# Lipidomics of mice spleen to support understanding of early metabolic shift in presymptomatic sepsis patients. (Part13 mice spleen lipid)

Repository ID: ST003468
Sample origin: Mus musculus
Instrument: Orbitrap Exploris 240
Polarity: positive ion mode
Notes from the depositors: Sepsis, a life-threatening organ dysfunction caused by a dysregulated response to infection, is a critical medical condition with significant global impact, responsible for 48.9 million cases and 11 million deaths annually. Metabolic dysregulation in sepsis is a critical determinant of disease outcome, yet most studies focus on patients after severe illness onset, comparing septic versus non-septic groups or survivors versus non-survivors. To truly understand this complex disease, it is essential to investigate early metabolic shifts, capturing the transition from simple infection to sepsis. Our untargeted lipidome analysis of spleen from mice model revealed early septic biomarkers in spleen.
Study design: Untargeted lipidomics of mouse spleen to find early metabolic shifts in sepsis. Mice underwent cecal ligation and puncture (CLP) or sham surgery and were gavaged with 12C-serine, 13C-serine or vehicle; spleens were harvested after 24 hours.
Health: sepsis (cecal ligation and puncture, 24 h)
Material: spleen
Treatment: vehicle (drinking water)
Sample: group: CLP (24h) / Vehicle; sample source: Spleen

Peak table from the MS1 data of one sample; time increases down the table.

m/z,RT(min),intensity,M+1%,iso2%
297.082,13.63,4.6e5,-,-
981.333,13.64,1.5e6,74,44
1250.283,13.64,1.4e6,-,-
817.193,13.64,1.1e6,-,-
1198.218,13.64,8.9e5,-,-
889.232,13.64,7.7e5,-,-
610.184,13.64,4.2e5,-,-
980.333,13.65,1.4e6,-,-
952.302,13.65,1.1e6,-,-
625.517,13.65,7.4e5,-,-
688.608,13.65,5.9e5,-,-
603.534,13.65,5.4e5,-,-
682.486,13.65,3.8e5,-,-
1163.283,13.66,1.0e6,87,60
628.587,13.66,8.3e5,-,-
313.274,13.66,8.1e5,-,-
1162.282,13.66,7.9e5,-,-
1178.283,13.66,7.5e5,48,40
1119.226,13.66,7.1e5,88,56
569.514,13.66,6.7e5,-,-
1118.225,13.66,6.2e5,-,-
1177.287,13.66,6.1e5,-,-
659.484,13.66,6.0e5,58,-
653.468,13.66,5.5e5,-,-
1141.208,13.66,4.1e5,-,-
1209.282,13.66,3.8e5,-,-
1175.978,13.66,3.8e5,-,-
1157.181,13.66,3.4e5,-,-
388.254,13.66,3.1e5,-,-
1155.183,13.66,3.0e5,-,-
526.432,13.66,3.0e5,-,-
1254.942,13.66,2.6e5,-,-
646.577,13.67,2.0e6,49,14
722.528,13.67,1.9e6,-,-
629.551,13.67,1.3e6,56,-
1220.039,13.67,5.6e5,89,-
732.590,13.67,4.7e5,-,-
892.744,13.67,3.4e5,-,-
964.781,13.67,2.9e5,-,-
484.384,13.67,2.2e5,-,-
1132.274,13.69,7.8e5,92,-
674.608,13.69,3.6e5,-,-
1223.253,13.69,2.2e5,87,60
1186.018,13.70,7.5e5,84,-
756.591,13.70,3.5e5,58,-
370.404,13.70,2.4e5,-,-
228.105,13.70,2.4e5,-,-
1387.194,13.71,1.9e6,106,91
842.664,13.71,1.6e6,56,20
1386.193,13.71,1.4e6,-,-
1442.256,13.71,1.0e6,139,-
782.607,13.71,9.6e5,56,-
672.593,13.71,4.2e5,-,-
839.700,13.71,3.6e5,50,-
673.596,13.71,3.1e5,-,-
1268.250,13.71,2.3e5,-,-
577.519,13.71,2.1e5,-,-
693.522,13.71,1.9e5,-,-
655.566,13.71,1.8e5,-,-
633.486,13.72,1.8e6,42,-
640.587,13.72,6.0e5,43,-
654.603,13.72,4.4e5,38,-
677.548,13.72,3.8e5,-,-
1414.222,13.72,2.7e5,121,-
1222.249,13.72,2.0e5,-,-
1270.241,13.72,1.8e5,-,-
690.603,13.73,1.4e6,51,-
892.679,13.74,1.4e6,69,20
704.619,13.74,1.4e6,49,-
950.323,13.74,8.2e5,91,-
1325.174,13.74,6.7e5,-,-
978.353,13.74,5.3e5,82,-
964.330,13.74,5.2e5,-,-
613.462,13.74,5.1e5,-,-
1338.188,13.74,4.0e5,125,-
686.550,13.74,3.6e5,47,-
645.545,13.74,3.0e5,-,-
718.635,13.74,2.9e5,-,-
963.316,13.74,2.7e5,-,-
512.415,13.74,2.5e5,-,-
341.305,13.74,2.5e5,-,-
1174.284,13.74,2.3e5,-,-
771.637,13.74,2.3e5,-,-
283.175,13.74,2.2e5,-,-
496.421,13.74,2.1e5,-,-
514.395,13.74,1.9e5,-,-
729.498,13.74,1.8e5,-,-
1296.143,13.75,2.0e6,-,-
1324.172,13.75,4.5e5,-,-
702.413,13.75,2.4e5,-,-
688.612,13.76,1.5e6,39,-
945.199,13.76,1.1e6,92,89
930.219,13.76,9.3e5,-,-
866.663,13.76,7.6e5,52,-
653.572,13.76,5.6e5,54,-
908.279,13.76,5.4e5,83,67
716.642,13.76,3.6e5,-,-
744.671,13.76,3.0e5,-,-
730.656,13.76,2.6e5,-,-
1210.276,13.76,2.5e5,-,-
